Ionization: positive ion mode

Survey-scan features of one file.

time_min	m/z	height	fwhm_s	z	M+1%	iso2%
0.96	613.155	4.7e1	3	-	-	-
0.96	643.170	4.2e1	4	-	-	-
0.96	381.544	3.7e1	3	-	-	-
0.96	175.116	3.5e1	3	-	-	-
0.96	525.664	2.9e1	3	-	-	-
0.96	455.118	2.3e1	4	-	-	-
0.97	837.127	6.2e1	9	-	-	-
0.97	776.113	6.0e1	7	-	-	-
0.97	576.092	5.3e1	10	-	-	-
0.97	1545.358	5.1e1	3	-	-	-
0.97	397.044	2.9e1	6	-	-	-
0.97	499.110	2.9e1	4	-	-	-
0.97	1217.178	2.1e1	4	-	-	-
0.98	247.044	6.1e1	4	-	-	-
0.98	836.120	4.4e1	4	-	-	-
0.98	805.178	4.4e1	3	-	-	-
0.98	553.057	3.9e1	4	-	-	-
0.98	229.156	3.6e1	3	-	-	-
0.98	775.131	3.4e1	6	-	-	-
0.99	455.014	5.6e1	5	-	-	-
0.99	1239.184	4.9e1	4	1	65	-
0.99	456.031	1.3e1	4	-	-	-
1.00	860.122	4.2e1	6	-	-	-
1.00	874.077	3.6e1	7	-	-	-
1.00	806.163	1.8e1	3	-	-	-
1.00	1204.231	1.5e1	4	-	-	-
1.01	1481.282	1.2e1	3	-	-	-
1.01	501.030	3.5e1	8	-	-	-
1.02	494.015	2.1e1	7	-	-	-
1.02	995.018	1.7e1	5	-	-	-
1.02	904.051	1.5e1	3	-	-	-
1.02	378.027	1.3e1	4	-	-	-
1.03	462.181	2.2e1	5	-	-	-
1.03	475.170	2.0e1	3	-	-	-
1.03	1216.195	1.4e1	3	-	-	-
1.04	381.876	1.9e1	4	-	-	-
1.04	294.001	1.5e1	7	-	-	-
1.05	495.008	4.6e1	14	-	-	-
1.05	261.043	4.5e1	6	-	-	-
1.05	433.024	2.8e1	6	-	-	-
1.05	531.060	2.7e1	5	-	-	-
1.05	448.172	2.6e1	3	-	-	-
1.05	486.035	1.8e1	7	-	-	-
1.05	115.040	1.4e1	5	-	-	-
1.06	275.991	5.4e1	23	-	-	-
1.06	138.055	2.1e1	5	-	-	-
1.07	109.030	1.3e1	6	-	-	-
1.07	838.114	1.7e1	3	-	-	-
1.08	113.965	1.5e1	7	-	-	-
1.08	368.015	1.4e1	6	-	-	-
1.08	125.022	1.1e1	4	-	-	-
1.09	623.054	1.9e1	6	-	-	-
1.09	141.957	1.5e1	3	-	-	-
1.10	174.892	1.3e1	5	-	-	-
1.12	157.012	2.5e1	6	-	-	-
1.12	189.036	1.5e1	9	-	-	-
1.12	244.993	1.2e1	6	-	-	-
1.12	143.034	2.3e1	7	-	-	-
1.12	285.927	1.3e1	4	-	-	-
1.12	116.067	1.2e1	4	-	-	-
1.13	169.010	2.8e1	6	-	-	-
1.13	460.210	1.2e1	3	-	-	-
1.14	307.076	1.8e1	5	-	-	-
1.14	306.006	1.6e1	7	-	-	-
1.15	277.031	4.3e1	4	-	-	-
1.16	322.964	1.9e1	4	-	-	-
1.16	143.038	1.8e1	3	-	-	-
1.16	501.040	1.4e1	3	-	-	-
1.16	177.957	1.1e1	4	-	-	-
1.17	205.951	1.9e1	10	-	-	-
1.17	265.013	1.6e1	4	-	-	-
1.18	158.965	1.2e1	3	-	-	-
1.18	305.132	1.2e1	5	-	-	-
1.19	490.184	1.4e1	7	-	-	-
1.20	363.000	3.8e1	8	-	-	-
1.20	721.079	1.4e1	3	-	-	-
1.22	276.117	5.8e1	5	-	-	-
1.22	130.966	1.8e1	10	-	-	-
1.23	397.041	2.0e1	11	-	-	-
1.23	102.052	1.1e1	4	-	-	-
1.27	277.101	3.9e1	4	-	-	-
1.27	115.038	1.5e1	5	-	-	-
1.28	128.953	2.0e1	16	-	-	-
1.28	134.045	2.0e1	3	-	-	-
1.28	128.073	1.1e1	6	-	-	-
1.29	152.055	5.3e1	5	-	-	-
1.29	147.080	2.6e1	6	-	-	-
1.30	460.197	6.0e1	3	-	-	-
1.30	407.982	1.3e1	5	-	-	-
1.32	136.063	4.9e1	4	-	-	-
1.32	386.015	3.2e1	4	-	-	-
1.32	356.153	3.0e1	2	-	-	-
1.32	101.027	1.5e1	5	-	-	-
1.33	308.094	5.7e1	4	-	-	-
1.33	130.084	2.6e1	3	-	-	-
1.34	161.094	3.3e1	3	-	-	-
1.34	175.116	1.3e1	2	-	-	-
1.34	124.039	3.2e1	4	-	-	-
1.35	141.960	3.3e1	16	-	-	-
1.35	158.960	2.1e1	8	-	-	-
